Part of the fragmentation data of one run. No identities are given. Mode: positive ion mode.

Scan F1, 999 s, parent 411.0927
m_z = [395.3350, 394.3944, 393.3041, 392.3181, 375.3925, 355.3072, 354.2596, 351.3592, 256.3237, 217.0160]
rel_int = [23, 35, 97, 81, 12, 27, 100, 28, 14, 19]

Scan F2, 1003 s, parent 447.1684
m_z = [431.2152, 429.3421, 391.1146, 335.1542, 279.0832, 271.1906, 258.9911, 223.0026, 215.0686, 141.0172]
rel_int = [6, 8, 100, 90, 19, 14, 13, 8, 10, 6]

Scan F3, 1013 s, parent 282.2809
m_z = [265.2652, 264.2852, 247.2664, 246.2635, 212.1938, 198.1823, 163.1733, 151.0842, 149.1151, 136.9839]
rel_int = [100, 20, 58, 6, 3, 3, 3, 3, 3, 3]

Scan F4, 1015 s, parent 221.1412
m_z = [204.1119, 203.0962, 175.0856, 165.0080, 163.1732, 161.0954, 151.0659, 133.0577, 123.1154, 109.0925]
rel_int = [13, 100, 9, 41, 13, 17, 8, 8, 10, 16]

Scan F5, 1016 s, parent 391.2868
m_z = [374.2351, 373.2732, 335.1087, 331.2601, 307.1341, 279.1725, 261.1449, 167.0294, 148.9400, 113.1037]
rel_int = [7, 47, 26, 6, 8, 76, 15, 35, 100, 22]

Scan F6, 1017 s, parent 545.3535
m_z = [528.4049, 527.4532, 501.3787, 487.3824, 485.3132, 459.4801, 441.3593, 184.1535, 167.9290]
rel_int = [10, 21, 2, 4, 100, 4, 4, 4, 5]

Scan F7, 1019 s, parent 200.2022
m_z = [183.1606, 182.1247, 176.8329, 165.0837, 159.0096, 158.1140, 140.0845, 125.1430, 88.0690, 85.1126]
rel_int = [51, 100, 8, 22, 25, 22, 27, 11, 15, 14]

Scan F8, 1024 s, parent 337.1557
m_z = [320.3433, 319.2812, 301.3452, 291.1519, 283.3437, 279.2803, 277.2332, 265.2864, 235.1846, 151.1729]
rel_int = [7, 100, 10, 7, 5, 6, 13, 6, 7, 5]

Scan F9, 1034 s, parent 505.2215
m_z = [497.3354, 488.3711, 487.6524, 486.7383, 449.3025, 447.4235, 445.3177, 432.3047, 420.0876]
rel_int = [4, 100, 18, 7, 2, 4, 3, 2, 2]

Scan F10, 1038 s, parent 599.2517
m_z = [599.2535, 543.1910, 487.1281, 369.1828, 313.1201, 283.1094, 257.0579, 227.0470, 181.0263, 175.0155]
rel_int = [34, 100, 19, 21, 52, 10, 4, 4, 5, 3]

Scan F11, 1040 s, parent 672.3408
m_z = [655.5392, 654.2690, 637.1102, 617.2670, 614.4445, 612.2584, 587.0325, 385.9337, 286.9601, 265.0765]
rel_int = [100, 16, 7, 91, 8, 12, 8, 8, 7, 8]

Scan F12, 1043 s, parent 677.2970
m_z = [659.7264, 658.9399, 622.3508, 621.3352, 619.9161, 592.3416, 564.5477, 472.2535, 471.2888, 409.3211]
rel_int = [12, 8, 38, 100, 6, 11, 5, 7, 39, 12]

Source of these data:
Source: Homo sapiens
Acquired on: LTQ Orbitrap Velos
Material: Calu-3 2B4 cells
Method: lipidomics, positive mode
Time: 3 hours
Treatment: MERS-CoV delta4b mutant infection
Title: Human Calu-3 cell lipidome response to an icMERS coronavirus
